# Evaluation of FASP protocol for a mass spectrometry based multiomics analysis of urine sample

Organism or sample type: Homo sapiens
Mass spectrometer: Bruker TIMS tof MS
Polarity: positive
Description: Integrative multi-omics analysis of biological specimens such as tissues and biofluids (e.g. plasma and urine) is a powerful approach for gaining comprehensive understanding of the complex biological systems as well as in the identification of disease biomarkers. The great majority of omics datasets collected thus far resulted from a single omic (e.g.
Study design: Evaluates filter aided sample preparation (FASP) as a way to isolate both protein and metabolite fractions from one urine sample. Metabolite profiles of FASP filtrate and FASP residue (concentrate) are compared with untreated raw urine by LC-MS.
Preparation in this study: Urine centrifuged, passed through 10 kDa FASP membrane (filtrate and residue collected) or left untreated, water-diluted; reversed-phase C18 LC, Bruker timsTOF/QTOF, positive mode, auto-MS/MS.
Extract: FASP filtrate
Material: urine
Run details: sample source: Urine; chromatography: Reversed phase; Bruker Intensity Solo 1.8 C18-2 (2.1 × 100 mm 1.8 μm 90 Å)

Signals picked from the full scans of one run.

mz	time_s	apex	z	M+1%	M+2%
123.042	182	3.0e3	-	-	-
50.015	182	2.1e3	-	-	-
91.053	182	3.3e3	1	13	-
220.118	182	2.9e3	-	-	-
387.182	184	5.0e3	-	-	-
376.123	184	2.6e3	1	23	-
203.046	185	3.4e3	-	-	-
242.062	185	2.6e3	1	15	-
408.047	187	3.7e3	-	-	-
426.058	188	2.4e3	-	-	-
68.996	188	2.3e3	-	-	-
116.069	189	2.7e3	-	-	-
271.136	190	8.9e3	-	-	-
197.003	192	2.7e3	-	-	-
270.105	193	3.3e3	-	-	-
503.144	193	1.8e3	-	-	-
196.080	194	5.0e3	1	11	-
222.095	194	2.2e3	-	-	-
237.084	197	1.9e3	-	-	-
257.110	197	5.1e3	-	-	-
61.039	197	4.9e3	-	-	-
245.157	201	5.9e3	1	11	-
294.097	201	3.5e3	1	22	11
365.169	203	5.7e3	1	29	-
174.121	205	9.3e3	1	12	-
258.057	205	7.1e3	-	-	-
168.111	206	5.6e3	-	-	-
342.077	206	3.1e3	1	38	-
148.037	207	6.8e3	-	-	-
240.047	207	2.6e3	-	-	-
166.070	207	2.3e3	-	-	-
301.154	208	6.9e3	-	-	-
305.066	208	2.3e3	-	-	-
275.120	208	5.9e3	1	19	4
148.058	208	3.1e3	-	-	-
167.053	208	3.1e3	-	-	-
327.075	208	2.3e3	-	-	-
154.070	209	1.8e3	1	12	-
182.065	210	8.9e3	-	-	-
359.104	210	4.3e3	1	21	-
305.094	210	3.1e3	-	-	-
209.064	210	1.9e3	-	-	-
364.059	211	6.0e3	-	-	-
185.064	212	9.6e3	-	-	-
181.069	212	6.1e3	-	-	-
261.094	213	2.2e3	-	-	-
301.081	213	2.2e3	-	-	-
241.126	213	1.8e3	-	-	-
182.126	214	7.0e3	-	-	-
227.074	214	8.2e3	-	-	-
166.048	214	5.4e3	-	-	-
210.073	214	2.3e3	-	-	-
238.152	215	6.3e3	-	-	-
157.070	215	4.6e3	1	10	-
249.055	217	2.1e3	-	-	-
499.110	218	5.2e3	-	-	-
242.155	218	7.3e3	-	-	-
330.114	219	3.2e3	-	-	-
303.065	220	4.0e3	-	-	-
236.111	221	3.8e3	1	16	-
343.059	222	4.2e3	-	-	-
145.047	222	8.3e3	-	-	-
385.123	222	5.9e3	1	21	-
164.071	222	3.8e3	-	-	-
167.068	223	3.4e3	-	-	-
378.134	225	3.8e3	-	-	-
515.202	225	4.7e3	1	30	-
383.089	225	3.0e3	1	27	-
258.105	226	9.7e3	1	15	-
374.125	226	3.8e3	1	21	-
159.063	226	2.7e3	-	-	-
112.049	226	8.2e3	-	-	-
259.089	226	5.8e3	1	13	-
321.077	226	4.8e3	-	-	-
85.027	226	3.3e3	-	-	-
241.079	226	2.3e3	-	-	-
238.090	226	1.8e3	-	-	-
60.080	227	2.5e3	-	-	-
215.100	232	2.9e3	-	-	-
221.061	233	2.8e3	-	-	-
226.152	234	2.7e3	1	18	-
289.146	234	2.6e3	-	-	-
187.105	234	3.4e3	-	-	-
233.110	237	7.1e3	1	13	-
412.118	243	2.5e3	-	-	-
442.101	243	2.1e3	-	-	-
196.094	246	2.5e3	-	-	-
267.130	247	8.1e3	1	23	-
380.151	249	1.9e3	-	-	-
174.121	251	9.4e3	-	-	-
420.119	251	5.8e3	1	25	7
287.083	255	3.0e3	-	-	-
185.090	257	2.9e3	-	-	-
187.055	257	1.7e3	-	-	-
152.054	258	1.8e3	-	-	-
263.037	260	6.8e3	-	-	-
165.052	260	2.6e3	-	-	-
156.062	261	3.3e3	-	-	-
204.061	261	1.9e3	-	-	-
523.061	261	9.3e3	-	-	-
136.074	261	4.3e3	-	-	-
264.031	261	3.4e3	-	-	-
278.146	261	2.3e3	-	-	-
222.092	262	2.6e3	-	-	-
284.016	263	6.4e3	1	15	-
130.063	263	5.2e3	-	-	-
157.074	263	3.8e3	-	-	-
524.064	263	2.0e3	-	-	-
443.106	264	5.4e3	-	-	-
175.084	264	8.5e3	-	-	-
245.008	264	1.8e3	1	27	-
158.058	265	2.6e3	1	18	-
218.045	267	4.2e3	1	14	-
201.019	267	3.0e3	-	-	-
230.110	267	2.5e3	-	-	-
492.195	268	2.3e3	-	-	-
342.144	268	1.8e3	-	-	-
342.113	269	2.2e3	1	29	-
245.073	269	1.8e3	-	-	-
234.040	269	3.7e3	1	17	-
265.082	269	3.0e3	-	-	-
217.013	269	2.5e3	-	-	-
234.082	269	2.0e3	-	-	-
344.129	269	1.8e3	-	-	-
284.095	270	2.7e3	-	-	-
86.059	270	2.4e3	-	-	-
137.059	270	2.0e3	-	-	-
160.095	270	1.8e3	-	-	-
168.061	271	4.3e3	-	-	-
85.027	271	3.3e3	-	-	-
142.084	271	2.9e3	-	-	-
508.894	271	1.8e3	-	-	-
212.100	272	8.4e3	1	14	-
195.074	272	4.6e3	-	-	-
535.217	272	3.7e3	-	-	-
169.059	272	1.8e3	-	-	-
205.050	272	9.3e3	-	-	-
218.078	272	5.8e3	-	-	-
127.037	272	2.8e3	-	-	-
270.152	273	4.8e3	-	-	-
347.151	273	4.6e3	1	20	-
283.136	273	2.7e3	1	16	-
231.157	273	2.5e3	-	-	-
182.126	273	2.0e3	-	-	-
260.055	273	5.1e3	1	13	-
229.170	273	4.6e3	-	-	-
248.100	273	2.3e3	-	-	-
302.131	274	2.5e3	-	-	-
352.158	274	1.7e3	-	-	-
210.073	275	2.4e3	-	-	-
254.158	275	1.7e3	-	-	-
316.092	275	4.9e3	1	23	-
295.119	275	4.4e3	1	19	10
250.071	275	4.1e3	1	12	-
386.108	275	2.8e3	1	18	19
509.222	275	2.0e3	1	28	-
240.084	275	2.0e3	-	-	-
227.147	275	1.8e3	-	-	-
276.213	276	3.6e3	1	20	-
332.141	276	3.2e3	1	26	-
116.069	276	2.6e3	-	-	-
351.661	276	2.2e3	-	-	-
513.125	276	2.0e3	1	40	-
546.576	277	2.9e3	3	82	-
265.125	277	2.6e3	-	-	-
273.087	277	2.3e3	-	-	-
196.094	277	1.7e3	-	-	-
139.048	278	5.7e3	-	-	-
320.141	278	2.4e3	-	-	-
136.037	278	2.4e3	-	-	-
272.092	278	2.3e3	-	-	-
314.129	278	2.0e3	-	-	-
274.088	278	1.8e3	-	-	-
445.085	278	3.2e3	1	28	-
204.084	278	3.2e3	-	-	-
214.141	278	3.2e3	-	-	-
455.123	278	1.8e3	-	-	-
334.084	279	2.9e3	-	-	-
148.058	279	1.8e3	-	-	-
300.072	280	4.0e3	1	18	-
203.046	280	3.8e3	-	-	-
134.025	280	1.9e3	-	-	-
230.110	280	4.2e3	1	17	-
448.149	280	4.1e3	1	26	-
180.099	280	2.1e3	-	-	-
322.138	280	2.1e3	-	-	-
489.260	280	1.8e3	-	-	-
249.051	281	6.1e3	1	17	-
277.125	281	1.9e3	-	-	-
227.052	281	8.6e3	1	12	-
209.041	281	6.9e3	1	10	-
53.038	281	3.9e3	-	-	-
60.080	281	3.4e3	-	-	-
51.022	281	2.2e3	-	-	-
150.089	281	1.9e3	-	-	-
356.129	281	1.9e3	-	-	-
125.021	281	1.7e3	-	-	-
438.102	282	8.8e3	1	18	9
240.032	282	6.2e3	1	10	-
112.074	282	5.6e3	-	-	-
80.048	282	4.5e3	-	-	-
314.076	282	2.7e3	-	-	-
110.058	282	2.6e3	-	-	-
67.041	282	2.1e3	-	-	-
242.042	282	6.3e3	1	12	-
199.105	282	5.7e3	1	13	-
157.095	282	3.8e3	-	-	-
285.050	282	2.7e3	-	-	-
192.030	282	2.1e3	-	-	-
240.120	282	1.9e3	-	-	-
455.205	282	1.8e3	-	-	-
244.151	283	7.3e3	-	-	-
175.105	283	5.7e3	1	13	-
308.148	283	4.0e3	1	19	-
164.079	283	3.0e3	-	-	-
292.198	283	2.9e3	-	-	-
314.121	283	1.9e3	-	-	-
316.109	284	4.5e3	-	-	-
332.088	284	3.4e3	-	-	-
276.141	284	2.7e3	-	-	-
46.065	284	2.3e3	-	-	-
224.089	284	2.0e3	-	-	-
269.084	284	1.8e3	-	-	-
65.038	284	1.8e3	-	-	-
259.071	284	4.9e3	1	14	-
187.105	284	4.0e3	-	-	-
137.044	284	2.4e3	-	-	-
289.082	284	2.3e3	-	-	-
152.055	284	2.3e3	-	-	-
130.048	285	9.2e3	-	-	-
220.061	285	8.6e3	1	15	8
187.055	285	4.3e3	-	-	-
223.105	285	3.0e3	-	-	-
152.030	285	2.9e3	-	-	-
237.121	285	2.2e3	-	-	-
292.099	285	2.2e3	-	-	-
304.171	285	1.9e3	-	-	-
284.095	285	1.9e3	-	-	-
228.084	285	1.9e3	-	-	-
302.203	285	7.3e3	1	21	-
88.038	285	6.1e3	-	-	-
224.125	285	5.9e3	-	-	-
301.135	285	4.8e3	-	-	-
251.147	285	3.8e3	1	14	-
84.043	285	2.1e3	-	-	-
536.165	285	2.0e3	1	35	-
343.083	285	1.8e3	-	-	-
72.080	286	5.4e3	-	-	-
42.033	286	3.8e3	-	-	-
243.094	286	2.2e3	-	-	-
283.125	286	2.2e3	1	28	-
483.115	286	1.8e3	-	-	-
196.142	286	4.0e3	1	15	-
140.043	286	3.8e3	-	-	-
342.113	286	3.5e3	-	-	-
169.131	286	3.0e3	-	-	-
402.170	286	2.3e3	-	-	-
177.100	286	2.1e3	-	-	-
160.074	286	1.9e3	-	-	-
547.132	287	6.9e3	1	26	-
226.116	287	6.4e3	-	-	-
195.110	287	6.4e3	1	12	-
173.053	287	4.9e3	1	16	-
297.140	287	4.5e3	1	16	-
729.174	287	2.7e3	1	39	-
166.022	287	2.4e3	-	-	-
512.097	287	2.0e3	-	-	-
694.139	287	1.8e3	-	-	-
365.090	288	9.8e3	1	18	-
212.089	288	7.0e3	-	-	-
244.126	288	4.4e3	1	25	-
264.086	288	3.7e3	-	-	-
148.037	288	3.3e3	-	-	-
118.085	288	2.9e3	-	-	-
213.121	288	2.9e3	-	-	-
153.038	288	2.1e3	-	-	-
165.073	288	2.0e3	-	-	-
315.114	288	1.7e3	-	-	-
300.053	288	4.5e3	-	-	-
195.063	288	3.1e3	-	-	-
56.049	288	3.0e3	-	-	-
166.047	288	2.6e3	-	-	-
348.064	289	6.6e3	1	17	-
125.069	289	3.4e3	-	-	-
303.187	289	3.3e3	1	17	-
558.244	289	3.0e3	2	71	-
293.110	289	2.8e3	-	-	-
348.135	289	2.6e3	-	-	-
285.079	289	2.4e3	-	-	-
310.172	289	1.9e3	-	-	-
447.102	289	1.8e3	-	-	-
254.108	289	8.7e3	1	13	7
651.158	289	8.4e3	1	34	13
150.053	289	7.1e3	1	16	-
181.095	289	3.1e3	-	-	-
58.064	289	3.0e3	-	-	-
322.035	289	1.8e3	-	-	-
173.090	290	8.0e3	1	8	-
162.020	290	7.6e3	-	-	-
128.069	290	7.1e3	-	-	-
301.171	290	6.2e3	1	27	-
504.186	290	6.0e3	1	24	-
243.069	290	5.2e3	1	17	-
316.093	290	4.0e3	-	-	-
61.039	290	3.9e3	-	-	-
127.085	290	3.6e3	-	-	-
60.044	290	2.9e3	-	-	-
488.228	290	1.7e3	-	-	-
322.102	291	6.7e3	1	19	14
361.167	291	5.6e3	1	22	-
197.090	291	2.5e3	-	-	-
267.166	291	2.1e3	-	-	-
358.145	291	2.1e3	-	-	-
434.134	291	1.9e3	1	30	-
304.098	291	7.5e3	-	-	-
265.082	291	6.8e3	1	16	-
484.159	291	5.8e3	1	26	-
549.239	291	5.4e3	2	65	-
318.150	291	3.6e3	1	25	-
361.134	291	2.0e3	-	-	-
214.116	291	1.9e3	-	-	-
283.136	292	3.0e3	-	-	-
271.071	292	2.8e3	-	-	-
160.095	292	2.3e3	-	-	-
298.111	292	1.8e3	-	-	-
182.126	292	7.1e3	1	10	-
166.070	292	5.6e3	-	-	-
194.101	292	3.0e3	-	-	-
287.120	292	2.2e3	-	-	-
575.186	293	7.4e3	1	29	-
300.072	293	3.4e3	1	22	-
451.113	293	2.4e3	-	-	-
165.038	293	2.0e3	-	-	-
229.054	293	1.8e3	-	-	-
134.025	293	1.7e3	-	-	-
285.152	293	8.5e3	1	18	-
282.141	293	8.1e3	-	-	-
86.095	293	6.6e3	-	-	-
204.063	293	4.8e3	1	13	-
132.063	293	4.1e3	-	-	-
156.136	293	3.3e3	-	-	-
403.224	293	2.9e3	-	-	-
263.147	293	2.1e3	-	-	-
218.045	293	2.1e3	-	-	-
345.124	293	2.0e3	-	-	-
287.102	293	1.7e3	-	-	-
293.070	294	6.6e3	1	20	-
538.119	294	6.4e3	1	25	-
210.073	294	5.5e3	-	-	-
221.089	294	4.1e3	-	-	-
346.050	294	3.9e3	-	-	-
218.099	294	2.9e3	-	-	-
246.149	294	2.7e3	-	-	-
256.173	294	2.7e3	-	-	-
285.050	294	2.7e3	-	-	-
133.048	294	2.6e3	-	-	-
328.182	294	2.3e3	-	-	-
380.142	294	2.3e3	1	34	-
68.023	294	2.0e3	-	-	-
363.122	294	1.9e3	-	-	-
308.112	294	1.7e3	-	-	-
200.089	295	5.9e3	1	14	-
240.081	295	4.5e3	-	-	-
226.141	295	4.4e3	-	-	-
343.145	295	3.7e3	-	-	-
348.111	295	3.2e3	-	-	-
383.187	295	3.0e3	-	-	-
73.027	295	2.5e3	-	-	-
57.033	295	2.4e3	-	-	-
341.068	295	2.2e3	-	-	-
144.100	295	2.1e3	-	-	-
213.084	295	1.8e3	-	-	-
302.156	295	4.0e3	1	26	-
172.094	295	3.9e3	-	-	-
380.107	295	2.8e3	-	-	-
513.125	295	2.6e3	1	28	-
189.036	295	2.3e3	-	-	-
195.074	295	2.3e3	-	-	-
137.044	295	2.1e3	-	-	-
226.065	295	2.0e3	-	-	-
359.078	296	9.5e3	1	18	-
183.110	296	4.3e3	-	-	-
199.080	296	4.3e3	-	-	-
215.136	296	2.4e3	-	-	-
525.125	296	2.2e3	-	-	-
447.117	296	2.2e3	1	29	-
364.106	296	2.1e3	-	-	-
366.135	296	2.0e3	-	-	-
242.042	296	3.7e3	-	-	-
361.098	296	3.6e3	1	29	-
144.063	296	3.2e3	-	-	-
67.028	296	2.9e3	-	-	-
150.027	297	4.0e3	-	-	-
224.089	297	3.5e3	-	-	-
541.120	297	3.4e3	1	29	-
206.078	297	2.7e3	-	-	-
304.146	297	2.0e3	-	-	-
273.141	297	2.0e3	-	-	-
204.084	298	7.2e3	-	-	-
436.180	298	5.5e3	1	26	-
